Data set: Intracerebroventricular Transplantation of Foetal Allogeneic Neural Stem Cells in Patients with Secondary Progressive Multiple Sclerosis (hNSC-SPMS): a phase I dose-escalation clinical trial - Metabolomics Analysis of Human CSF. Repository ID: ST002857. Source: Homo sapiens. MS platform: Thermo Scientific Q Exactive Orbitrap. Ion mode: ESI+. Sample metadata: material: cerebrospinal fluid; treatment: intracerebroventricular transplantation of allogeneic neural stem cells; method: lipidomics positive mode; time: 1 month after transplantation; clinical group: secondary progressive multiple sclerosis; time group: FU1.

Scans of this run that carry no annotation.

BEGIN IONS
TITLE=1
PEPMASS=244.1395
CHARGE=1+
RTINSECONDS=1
101.0090 10
119.0192 100
137.0296 57
142.0350 56
160.0455 28
161.0658 78
179.0764 71
184.0823 6
END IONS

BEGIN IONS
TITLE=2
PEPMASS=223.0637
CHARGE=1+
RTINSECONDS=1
159.0499 26
174.1057 17
207.0341 21
223.0641 100
END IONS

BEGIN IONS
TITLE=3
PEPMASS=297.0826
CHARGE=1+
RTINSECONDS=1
72.9408 20
91.0578 22
281.0515 34
283.0290 100
287.6918 27
END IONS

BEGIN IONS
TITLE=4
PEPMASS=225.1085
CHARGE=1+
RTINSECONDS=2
101.0090 5
119.0192 59
137.0296 38
142.0350 100
160.0455 46
161.0659 43
179.0764 37
END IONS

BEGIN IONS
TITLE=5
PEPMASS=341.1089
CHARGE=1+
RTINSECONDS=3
54.7899 11
74.5673 10
90.8293 12
186.0806 12
299.0619 100
END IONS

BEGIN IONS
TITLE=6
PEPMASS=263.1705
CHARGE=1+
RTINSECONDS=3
100.9501 11
104.9929 21
109.9108 9
110.9808 10
119.0191 92
137.0294 44
161.0661 100
179.0758 77
END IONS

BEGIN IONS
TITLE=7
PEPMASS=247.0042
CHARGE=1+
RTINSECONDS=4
80.0263 23
89.9790 27
104.9928 100
117.9868 28
183.2371 30
234.9468 30
END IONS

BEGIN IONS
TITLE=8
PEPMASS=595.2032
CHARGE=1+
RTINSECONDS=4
59.0612 100
278.1293 52
345.2219 57
421.2866 66
570.6718 56
575.8282 60
END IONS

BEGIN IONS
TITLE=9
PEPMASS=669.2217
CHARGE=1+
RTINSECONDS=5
59.0613 100
65.0460 54
97.8710 55
181.9078 60
565.5834 69
END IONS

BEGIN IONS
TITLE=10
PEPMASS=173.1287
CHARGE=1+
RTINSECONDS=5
68.9777 14
69.0962 12
72.0816 12
76.0766 33
131.0810 13
140.1056 13
146.1176 34
173.1273 100
END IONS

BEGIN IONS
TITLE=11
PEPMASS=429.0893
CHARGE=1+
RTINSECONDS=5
52.3135 74
62.3657 68
64.5775 77
91.0580 100
91.3035 91
104.2100 85
182.6361 79
190.8110 84
200.4173 86
254.2062 94
275.4420 81
END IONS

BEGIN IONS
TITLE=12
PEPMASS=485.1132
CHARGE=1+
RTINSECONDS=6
51.0584 66
74.0586 74
149.9161 86
171.0790 92
242.7551 100
END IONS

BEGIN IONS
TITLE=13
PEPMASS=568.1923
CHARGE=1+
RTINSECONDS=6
57.9706 100
62.0708 73
89.8844 87
288.1279 97
351.4164 93
563.6261 90
END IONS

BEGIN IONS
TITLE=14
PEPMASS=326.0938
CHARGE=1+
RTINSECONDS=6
54.0487 13
127.9978 17
211.2643 19
254.8697 21
261.0302 100
320.9402 19
END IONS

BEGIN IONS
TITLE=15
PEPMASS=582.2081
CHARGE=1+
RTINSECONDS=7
77.9900 68
125.9923 76
257.9114 100
372.1400 77
522.2275 81
END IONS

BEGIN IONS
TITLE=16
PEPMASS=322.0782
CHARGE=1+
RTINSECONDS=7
50.9041 32
121.0686 36
202.9045 40
221.9532 39
299.0620 100
END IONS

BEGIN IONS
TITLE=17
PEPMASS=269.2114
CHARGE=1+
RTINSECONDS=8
50.5665 24
53.9875 23
57.6098 22
76.7692 24
91.1501 24
94.3642 32
104.9929 100
107.5107 27
127.8976 28
137.4777 28
162.2493 31
END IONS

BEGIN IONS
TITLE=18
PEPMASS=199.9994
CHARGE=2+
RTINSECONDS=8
51.1481 4
62.8665 4
69.9766 4
73.9567 6
90.8394 6
98.9759 69
100.5536 5
114.9834 26
116.9863 69
132.9934 18
134.9966 85
135.0503 7
135.9569 7
153.0072 23
153.9670 32
158.0122 5
158.9725 21
171.9780 6
176.9829 100
213.4741 5
END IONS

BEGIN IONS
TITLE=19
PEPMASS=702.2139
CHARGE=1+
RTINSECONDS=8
285.0097 100
331.9137 76
549.9951 80
672.8062 88
END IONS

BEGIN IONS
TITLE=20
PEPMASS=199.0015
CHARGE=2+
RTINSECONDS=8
69.0224 8
82.7816 8
98.9758 12
102.0399 8
116.9723 55
116.9862 14
131.9955 36
134.9967 21
148.9613 9
152.9691 23
157.9760 11
170.9814 9
175.9854 100
END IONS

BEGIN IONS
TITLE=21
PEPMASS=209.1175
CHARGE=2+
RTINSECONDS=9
54.5146 5
61.7538 6
88.9214 5
89.8633 6
92.0998 6
132.0065 6
135.0805 55
149.0240 13
149.0451 12
164.3228 5
167.0555 100
171.1562 6
179.0096 5
188.5881 5
END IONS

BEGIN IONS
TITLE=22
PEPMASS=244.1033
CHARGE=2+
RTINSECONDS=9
101.0090 7
119.0192 100
137.0296 61
142.0350 61
160.0455 24
161.0659 67
179.0764 62
184.0815 5
END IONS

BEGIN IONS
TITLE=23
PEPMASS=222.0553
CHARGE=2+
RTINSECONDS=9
56.8686 7
58.1635 7
60.3879 6
72.2942 9
89.1988 8
98.9759 63
116.9862 91
134.9965 100
139.3253 8
140.0017 11
140.0885 9
153.0072 31
158.0125 75
176.0233 28
198.0713 9
END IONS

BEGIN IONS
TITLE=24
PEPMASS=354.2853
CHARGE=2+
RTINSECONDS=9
58.4885 26
60.5058 21
63.5399 21
73.1140 23
78.5876 23
78.9311 24
90.6783 24
93.8133 24
103.0758 100
112.7564 23
133.0513 26
153.9767 28
166.0726 27
177.4821 27
225.2499 28
END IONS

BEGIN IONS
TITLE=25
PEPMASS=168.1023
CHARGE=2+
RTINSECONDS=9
86.0971 12
98.3023 9
102.1476 10
109.0653 95
112.7838 10
126.0917 57
151.0758 26
168.1015 100
END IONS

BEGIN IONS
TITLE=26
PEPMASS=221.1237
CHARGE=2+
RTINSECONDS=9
59.0985 45
101.1192 66
119.7926 55
179.0770 100
213.1257 60
226.7561 57
228.3053 56
END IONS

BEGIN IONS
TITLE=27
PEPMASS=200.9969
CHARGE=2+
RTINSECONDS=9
65.9214 11
67.9243 11
75.2744 9
76.9649 18
78.4617 11
90.4918 10
98.7815 10
104.1121 9
110.6998 10
117.9907 37
133.9912 13
134.9964 15
136.0011 100
155.0325 36
159.0175 20
177.9812 26
178.0471 25
END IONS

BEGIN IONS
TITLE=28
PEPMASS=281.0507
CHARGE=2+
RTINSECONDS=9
54.0838 21
66.8446 27
145.0486 25
167.6305 27
209.9164 27
218.5041 27
283.0288 46
299.0619 100
END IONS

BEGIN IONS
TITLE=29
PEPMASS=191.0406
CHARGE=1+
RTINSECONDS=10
62.9827 3
173.0298 13
191.0403 100
END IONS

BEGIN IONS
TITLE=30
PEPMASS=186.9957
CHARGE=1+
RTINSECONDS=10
104.9928 100
END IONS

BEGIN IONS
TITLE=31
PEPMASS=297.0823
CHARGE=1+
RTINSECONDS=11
62.9826 100
80.9487 80
96.9222 61
98.9196 33
132.9870 31
162.9976 27
181.0087 93
283.0312 92
END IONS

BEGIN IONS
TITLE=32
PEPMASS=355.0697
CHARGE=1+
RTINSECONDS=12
50.9172 5
55.9743 6
62.9826 97
73.0475 9
80.9484 37
82.9458 10
91.0579 35
96.9224 29
98.9191 8
178.8994 39
180.8960 23
181.0086 25
191.0403 100
199.1085 6
227.7978 8
285.0091 16
END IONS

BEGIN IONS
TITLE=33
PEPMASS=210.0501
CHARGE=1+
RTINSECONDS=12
55.9144 6
77.9260 6
80.0931 7
114.9952 6
210.0505 100
END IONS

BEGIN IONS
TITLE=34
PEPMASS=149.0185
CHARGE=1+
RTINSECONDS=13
62.9826 100
149.0203 12
END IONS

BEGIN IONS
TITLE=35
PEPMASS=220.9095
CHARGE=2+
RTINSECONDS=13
80.9486 100
104.9927 8
END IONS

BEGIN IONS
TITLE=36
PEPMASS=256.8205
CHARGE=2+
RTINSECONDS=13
80.9485 100
82.9456 33
138.9063 6
140.9034 6
END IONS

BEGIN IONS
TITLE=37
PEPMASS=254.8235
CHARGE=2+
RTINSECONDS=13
80.9485 100
138.9064 10
END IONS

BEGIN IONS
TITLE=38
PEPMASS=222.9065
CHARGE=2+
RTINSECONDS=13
80.9485 100
82.9456 96
104.9927 20
225.0426 7
END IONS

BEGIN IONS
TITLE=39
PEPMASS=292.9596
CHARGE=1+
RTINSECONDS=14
128.9536 100
END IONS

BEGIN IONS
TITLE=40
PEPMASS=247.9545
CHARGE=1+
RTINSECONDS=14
82.9456 100
104.9928 40
105.9963 31
END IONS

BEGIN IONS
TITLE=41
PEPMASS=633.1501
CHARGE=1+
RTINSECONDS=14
80.9485 41
82.9455 34
96.9225 9
104.9928 93
128.9537 100
145.1898 7
164.9484 10
186.9954 87
222.9060 10
244.9543 88
246.9512 72
268.9177 8
268.9984 62
490.6787 8
633.1496 36
END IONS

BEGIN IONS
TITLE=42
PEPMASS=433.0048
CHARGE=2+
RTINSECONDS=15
80.9485 24
82.9456 9
104.9927 100
128.9536 9
186.9953 63
198.8620 6
268.9983 8
END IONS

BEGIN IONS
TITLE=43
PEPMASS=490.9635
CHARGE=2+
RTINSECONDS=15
80.9485 87
82.9456 15
104.9927 100
128.9536 27
138.9065 9
140.9035 7
162.9511 6
186.9954 74
196.8649 10
198.8620 13
244.9538 39
254.8237 5
256.8206 10
268.9983 20
END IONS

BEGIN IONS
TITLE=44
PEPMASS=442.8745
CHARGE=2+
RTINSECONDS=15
80.9486 100
104.9927 61
128.9536 17
162.9510 11
186.9953 16
220.9095 17
244.9539 37
END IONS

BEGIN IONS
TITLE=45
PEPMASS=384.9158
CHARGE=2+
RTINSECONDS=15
80.9485 100
104.9927 91
128.9535 14
162.9506 12
186.9951 21
244.9539 12
END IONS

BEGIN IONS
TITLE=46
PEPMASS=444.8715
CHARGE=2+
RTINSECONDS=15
80.9485 100
82.9456 48
91.0578 8
96.9222 11
104.9927 89
128.9536 26
162.9508 7
186.9955 23
220.9091 8
222.9063 15
244.9539 35
246.9509 17
359.0290 6
END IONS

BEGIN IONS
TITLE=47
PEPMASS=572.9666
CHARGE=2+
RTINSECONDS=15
80.9486 64
82.9455 14
104.9927 100
128.9537 32
162.9510 5
186.9952 82
196.8651 4
198.8623 5
220.9093 7
222.9051 6
225.2561 4
244.9538 55
256.8209 11
258.8174 5
268.9141 4
268.9984 45
292.9598 6
338.9191 7
END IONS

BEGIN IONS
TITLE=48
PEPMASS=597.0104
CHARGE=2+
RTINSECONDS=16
80.9485 40
82.9459 21
104.9927 87
116.0386 4
128.9538 51
129.5333 4
145.7771 5
186.9955 100
191.0402 24
198.8623 8
205.6944 5
220.9105 18
222.9066 14
244.9546 16
256.8216 6
268.9981 69
292.9591 7
343.7857 5
430.6469 6
END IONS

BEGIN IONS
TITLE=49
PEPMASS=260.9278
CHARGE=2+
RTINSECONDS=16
62.9826 16
80.9485 27
82.9456 67
96.9223 100
120.9665 4
140.9026 4
END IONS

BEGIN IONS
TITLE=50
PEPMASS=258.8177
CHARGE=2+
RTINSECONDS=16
80.9486 100
82.9456 100
140.9036 11
154.9692 7
END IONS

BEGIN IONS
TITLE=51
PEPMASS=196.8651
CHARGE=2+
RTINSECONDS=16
80.9485 100
END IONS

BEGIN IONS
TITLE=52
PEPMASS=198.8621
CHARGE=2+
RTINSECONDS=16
80.9486 100
82.9456 51
END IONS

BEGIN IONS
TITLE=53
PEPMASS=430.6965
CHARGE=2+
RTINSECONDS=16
80.9486 100
82.9456 18
138.9065 13
140.9038 5
196.8652 17
198.8622 13
254.8238 5
256.8212 8
END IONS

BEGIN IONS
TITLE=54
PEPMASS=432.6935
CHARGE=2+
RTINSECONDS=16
80.9485 88
82.9456 38
104.9927 100
128.9538 8
138.9063 7
140.9035 11
186.9953 62
196.8649 10
198.8621 20
200.8585 5
256.8210 8
258.8174 5
268.9988 8
END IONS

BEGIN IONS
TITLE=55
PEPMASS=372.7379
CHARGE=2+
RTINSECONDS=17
80.9486 100
82.9456 22
91.0580 5
138.9065 22
140.9035 10
196.8652 15
198.8622 15
END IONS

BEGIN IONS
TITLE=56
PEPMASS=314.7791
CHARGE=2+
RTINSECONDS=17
80.9486 100
82.9456 25
138.9064 6
140.9036 5
198.8617 5
END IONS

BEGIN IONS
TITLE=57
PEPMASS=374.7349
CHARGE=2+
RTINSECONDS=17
80.9485 100
82.9456 46
128.9536 21
138.9064 14
140.9036 19
196.8643 7
198.8619 18
200.8594 5
256.8209 5
END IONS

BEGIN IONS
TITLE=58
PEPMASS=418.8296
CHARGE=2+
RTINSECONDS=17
80.9486 100
104.9928 28
128.9536 5
138.9064 6
162.9512 5
196.8654 6
220.9097 26
244.9535 10
END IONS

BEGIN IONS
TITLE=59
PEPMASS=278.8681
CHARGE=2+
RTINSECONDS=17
80.9485 100
104.9927 9
END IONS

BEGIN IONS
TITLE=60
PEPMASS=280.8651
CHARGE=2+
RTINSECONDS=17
80.9485 100
82.9456 47
104.9927 16
140.9036 4
END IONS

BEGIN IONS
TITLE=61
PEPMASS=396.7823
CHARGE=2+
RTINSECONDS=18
80.9485 100
82.9456 22
104.9928 14
138.9063 10
140.9036 6
196.8650 8
198.8621 9
220.9094 14
222.9068 10
END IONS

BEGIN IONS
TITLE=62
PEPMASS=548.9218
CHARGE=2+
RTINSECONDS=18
80.9485 98
82.9455 10
104.9928 100
128.9536 39
162.9510 10
186.9954 66
196.8651 8
198.8619 8
220.9100 5
244.9540 88
254.8235 6
256.8197 10
268.9986 22
END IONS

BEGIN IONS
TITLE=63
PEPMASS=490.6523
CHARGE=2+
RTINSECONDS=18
80.9486 62
82.9456 7
104.9927 100
128.9536 29
138.9067 5
140.9034 5
162.9514 8
186.9954 78
196.8652 6
198.8623 7
244.9539 41
256.8200 6
268.9982 21
END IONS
